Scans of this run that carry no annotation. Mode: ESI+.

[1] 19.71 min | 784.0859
strong (>30%): 286.163 169.082 184.072 229.103 351.180 554.028 209.079 433.241 133.089 158.062
medium (5-30%): 172.012 369.180 768.496 259.123 295.115 392.326 191.177 555.002 278.187 508.306 217.079 261.144 303.122 137.080 315.189 349.237 198.015 253.142 573.376 724.650 264.164 153.094 169.044 296.941 493.223 557.009

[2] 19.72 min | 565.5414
strong (>30%): 282.278 310.311
medium (5-30%): 299.308 311.311 309.323 281.296 327.338 283.278 300.309
weak (<5%): 305.247 312.316 328.343 563.384

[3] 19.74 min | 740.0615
strong (>30%): 242.136 283.112 257.162 185.078 554.002 125.060 366.160 325.150 367.170 200.863 202.077 449.397 112.044 265.181 355.184 383.148 487.279 201.129 737.492 227.948 233.038 359.239 332.179 306.170 417.052 177.131 133.994 253.107 392.242 179.995 297.137 349.279 235.279 375.194 103.122 449.225

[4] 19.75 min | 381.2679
strong (>30%): 336.226 291.172 234.110 126.092 279.172 180.103 225.160
medium (5-30%): 206.113 112.075 182.110 323.154 178.124 235.117 292.171 337.228 322.223 261.159 193.087 309.236 146.094 180.130 340.190 236.124 185.103 299.184 164.152 196.079 237.111 226.081 204.180 306.217 344.157 263.171 168.097 198.050 139.065

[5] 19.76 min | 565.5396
strong (>30%): 282.278 310.310
medium (5-30%): 309.327 281.293 311.313 299.302 283.284 327.341
weak (<5%): 328.335

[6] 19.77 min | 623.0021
strong (>30%): 540.006 477.989 558.014
medium (5-30%): 475.994 393.971 415.973 413.974 331.952 455.988 541.009 289.944 287.943 291.938 351.959 457.984 353.953 478.987 329.955
weak (<5%): 456.991 311.944 559.020

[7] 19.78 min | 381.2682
strong (>30%): 291.168 336.230 279.168
medium (5-30%): 234.112 112.074 149.055 337.226 237.107 206.118 151.110 126.087 263.136 322.221 103.118 338.226 181.120 293.106 157.132 265.154 309.331 123.043 121.074 235.131 195.176 112.053 191.093 236.175 222.090 234.081 177.011 265.102 310.184 315.153 323.150 142.129 179.067

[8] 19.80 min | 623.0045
strong (>30%): 540.005 477.988 558.014
medium (5-30%): 475.993 393.970 541.009 413.972 455.991 415.969 351.959 331.951 289.947 478.987 274.931 291.938 329.957 352.946 395.961 457.980 204.971
weak (<5%): 559.015 290.930 373.961 353.953

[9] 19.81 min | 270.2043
strong (>30%): 225.158 168.100 226.157
medium (5-30%): 140.106 167.116 230.140 207.149 169.083 208.154 126.090 224.126 115.050
weak (<5%): 117.070 196.099 225.219 169.107 212.114 112.077 194.121 123.078 165.076

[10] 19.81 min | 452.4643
strong (>30%): 200.200 251.123 251.101 109.109 142.987 182.017 212.207 139.103 277.111 321.171 168.104 137.068 149.133 267.142 362.204 365.064 109.065 295.134 189.010 295.989 307.152 101.070 265.121 323.126 135.109 225.147 140.066 219.093 243.174 312.124 184.886 301.144 319.180 351.107 362.235 132.985

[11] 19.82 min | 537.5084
strong (>30%): 282.280 283.280
medium (5-30%): 281.296 299.309 285.050 300.303 283.034 310.318 443.351 283.070 337.223 535.268 282.237 343.229 294.133 102.092 273.132 111.115 307.141 362.176
weak (<5%): 211.091 361.150 189.109 233.128 164.999 172.112 182.091 238.098 461.278 367.121 287.043 251.027 191.065 304.167 460.873 147.107

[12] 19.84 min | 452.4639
strong (>30%): 200.198 237.106 251.085 352.077 354.107 111.083 219.099 184.167 291.136 337.177 254.000
medium (5-30%): 115.079 163.109 131.009 140.110 217.102 191.065 140.128 211.106 349.146 287.003 228.233 419.246 392.155 169.046 391.362 180.098 391.183 424.319 234.111 244.108 390.098 137.057 352.122 210.086 285.247

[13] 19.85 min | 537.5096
strong (>30%): 282.277
medium (5-30%): 283.281 299.301 254.262 310.323 461.278 281.290 179.101 285.042 390.310 116.070 417.213 283.029 304.235 351.058 535.321 479.332
weak (<5%): 301.055 419.217 225.041 534.296 340.193 291.228 141.014 386.219 221.077 418.998 433.239 161.091 241.195 193.018 372.911

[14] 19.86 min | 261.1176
strong (>30%): 134.109 167.074 183.087 259.167 199.034 94.951 174.062 201.127 218.136 226.021 185.040 133.090 134.076 191.122 182.093 202.183 136.121 234.141

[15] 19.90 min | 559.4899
strong (>30%): 557.497 176.066 557.450 319.220 120.997 295.125 197.080 225.063 268.059 97.101 544.485 308.986 267.124 147.078 115.075 154.131 188.963 269.983 274.269 164.996 209.083 382.282 186.979 433.357 557.308 208.104 291.154 169.084 185.042 349.170 455.335 515.373 296.162 315.127 182.052 376.167

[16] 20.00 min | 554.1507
strong (>30%): 299.060 355.069 225.043 223.064 285.011 356.070
medium (5-30%): 300.057 551.638 357.065 281.055 226.043 373.082 303.030 371.100 282.058 359.018 266.999 224.063 229.047 228.023 550.625 304.020 551.352 163.069 207.028 101.072 305.018 360.024 551.324 286.008 297.084 552.634 374.089 287.006 175.037 269.981

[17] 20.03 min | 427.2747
strong (>30%): 425.285 382.234 298.169 425.453 195.101 251.029
medium (5-30%): 309.327 196.104 383.231 425.201 131.005 424.453 313.130 160.126 167.103 270.317 213.050 347.306 354.224 110.104 175.033 187.108 424.388 127.101 237.110 316.994 375.321 137.137 363.189 252.171 327.192 235.083 299.171 225.066 241.050 280.152

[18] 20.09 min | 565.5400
strong (>30%): 282.278 310.310 226.952
medium (5-30%): 327.331 283.276 311.312 281.288 158.963 299.301 309.325 251.029 326.066 307.151
weak (<5%): 105.052 115.985 227.951 563.367 360.251 275.016

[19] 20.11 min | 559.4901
strong (>30%): 226.951 158.964 216.922
medium (5-30%): 515.314 171.002 164.994 122.953 308.139 557.443 218.919 325.157 429.206 179.062 247.116 556.571 147.000 177.047 251.040 233.076 181.079 395.133 538.278 359.069 290.939 425.269 176.991 422.995 162.011 286.879 485.226 401.343 335.180 215.149 348.000 203.073 312.012

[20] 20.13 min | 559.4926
strong (>30%): 226.950 216.921 158.965
medium (5-30%): 218.914 267.002 352.890 251.030 165.004 354.983 367.181 140.069 217.933 300.967 179.101 289.144 315.186 233.173 557.399 432.888 356.075 557.016 287.153 485.380 202.891 353.147 557.445 238.852 300.053 367.303 424.124 259.115 287.128 499.486 185.022 213.006 163.078

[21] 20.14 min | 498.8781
strong (>30%): 226.951 158.963
medium (5-30%): 451.268 227.958 159.966 252.033 123.063 395.282 124.092 319.014 496.329 107.051 193.074 214.987 123.121 497.304 255.077 293.179 453.251 362.269 145.024 225.072 292.198
weak (<5%): 169.126 496.992 164.999 200.975 228.956 239.010 384.010 433.250 189.045 456.239

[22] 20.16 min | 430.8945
strong (>30%): 158.964 226.953
medium (5-30%): 429.312 137.075 194.124 428.308 168.108 162.982 299.169 297.009 221.090 298.161 199.104 227.948 330.225 300.175
weak (<5%): 373.196 307.216

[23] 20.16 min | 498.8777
strong (>30%): 158.964 226.951
medium (5-30%): 253.026 434.251 181.088 216.933 433.251 159.975 189.051 205.086 361.232 367.234 126.050 199.003 496.840 479.077 237.103 277.179 447.382 455.231 237.055 123.115 227.091 497.344

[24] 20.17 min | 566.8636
strong (>30%): 226.950 310.308 282.278 158.964
medium (5-30%): 311.311 299.304 327.335 281.291 283.281 309.330 328.338 312.316
weak (<5%): 230.932 300.301 565.343 138.106

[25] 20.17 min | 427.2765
strong (>30%): 298.162 382.229 424.453 226.946 164.996 158.972 319.318 381.311 177.015 237.101 364.137
medium (5-30%): 173.954 123.033 95.081 409.274 131.003 425.244 360.253 271.171 383.262 107.972 207.130 425.452 165.053 211.089 237.063 255.117 257.182 156.989 367.176 311.082 343.183

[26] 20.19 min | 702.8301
strong (>30%): 226.950
medium (5-30%): 158.964 362.926 294.941

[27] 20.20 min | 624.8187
strong (>30%): 622.028
medium (5-30%): 226.951 216.923 623.033 540.008 158.964 558.017
weak (<5%): 218.920 415.976 477.992

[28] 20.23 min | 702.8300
strong (>30%): 226.951
medium (5-30%): 158.965 362.928 430.912
weak (<5%): 294.939

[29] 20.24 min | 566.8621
strong (>30%): 226.951 158.964 310.310
medium (5-30%): 282.279 299.306 309.331 283.281
weak (<5%): 327.340 227.953 362.932 281.295

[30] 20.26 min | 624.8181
strong (>30%): 622.028
medium (5-30%): 226.950 216.921 623.034 158.966 540.010 477.987 218.918 558.015

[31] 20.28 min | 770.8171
strong (>30%): 226.951
medium (5-30%): 362.928 430.912 158.965 294.941 227.954

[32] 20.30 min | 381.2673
strong (>30%): 336.227 291.168 234.112
medium (5-30%): 292.171 126.091 337.227 279.170 263.137 206.116 180.099 178.085 225.156 293.176 322.214 308.197 112.076 236.125 157.136 152.072 235.121 251.129 263.177 338.232 379.282 206.085
weak (<5%): 225.179 231.823 253.107 323.147 264.176 182.115 306.221 107.945 111.068 265.151 261.151

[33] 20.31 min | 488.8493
strong (>30%): 226.952 158.963 216.921
medium (5-30%): 218.920 444.350 217.079 156.141 285.038 255.112 267.033 402.161 216.073 159.000 255.092 304.941 206.891 232.991 357.134 240.001 305.146 407.281 464.314 195.102 149.128 166.111 363.169
weak (<5%): 333.094

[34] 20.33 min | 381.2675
strong (>30%): 336.226 291.169
medium (5-30%): 279.171 234.111 337.230 263.137 178.084 206.118 225.157 235.115 293.183 236.129 322.214 112.076 292.170 263.171 261.161 149.059 308.231 126.092 308.200 226.161 206.079 180.100
weak (<5%): 194.080

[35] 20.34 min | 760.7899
strong (>30%): 226.950 216.924 352.896
medium (5-30%): 158.964 362.925 420.881 294.942 354.898 488.866 284.909 282.974 421.886 229.050 200.960 163.051 673.489 128.955 430.908 691.528 251.033 217.052 350.973 234.899 422.888
weak (<5%): 277.174 293.130 528.760 253.036 693.504 711.198 275.118 192.068 718.362 351.102 420.972 418.983

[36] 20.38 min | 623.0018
strong (>30%): 540.006
medium (5-30%): 216.922 226.949 475.990 477.993 393.973 331.954 415.973 558.023 455.990 289.947 349.957 125.991 541.010 269.938 457.985 158.963 352.951 602.016 274.922 208.964 309.947 333.954 413.967 396.953 621.417 232.983
weak (<5%): 496.004 494.019 168.002 96.923

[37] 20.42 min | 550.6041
strong (>30%): 216.926 140.067 305.137 158.967 431.213 323.149 291.111 431.277 233.121 109.064 324.106 495.187 507.240 444.818 269.002 177.050 259.090 131.013 247.119 251.038 173.135 423.123 277.024 495.386 530.834 281.122 290.979 297.204 306.249 476.286

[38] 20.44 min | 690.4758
strong (>30%): 547.472 549.484 550.489
medium (5-30%): 548.479 237.223 551.488 135.117 238.223 140.067 311.257 281.272 163.148 219.210 107.085
weak (<5%): 280.263 312.259 121.099 265.252 555.162

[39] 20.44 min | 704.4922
strong (>30%): 563.501 564.502
medium (5-30%): 325.273 565.499 149.133
weak (<5%): 137.134 294.291 135.117

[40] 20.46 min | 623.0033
strong (>30%): 540.006 477.990 558.021 393.969
medium (5-30%): 455.991 475.990 415.970 541.014 413.970 395.971 351.963 353.955 478.991 331.951 245.937 329.955 290.925 457.985 373.965 290.008 559.025
weak (<5%): 309.954 602.025 414.958 289.945

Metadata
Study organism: Colostethus panamansis
Instrument: maXis
Study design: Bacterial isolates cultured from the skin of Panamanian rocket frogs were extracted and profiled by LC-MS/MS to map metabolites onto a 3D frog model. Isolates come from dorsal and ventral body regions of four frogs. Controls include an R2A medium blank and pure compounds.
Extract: ethyl acetate
Medium: R2A broth
Setting: ventral skin
Study: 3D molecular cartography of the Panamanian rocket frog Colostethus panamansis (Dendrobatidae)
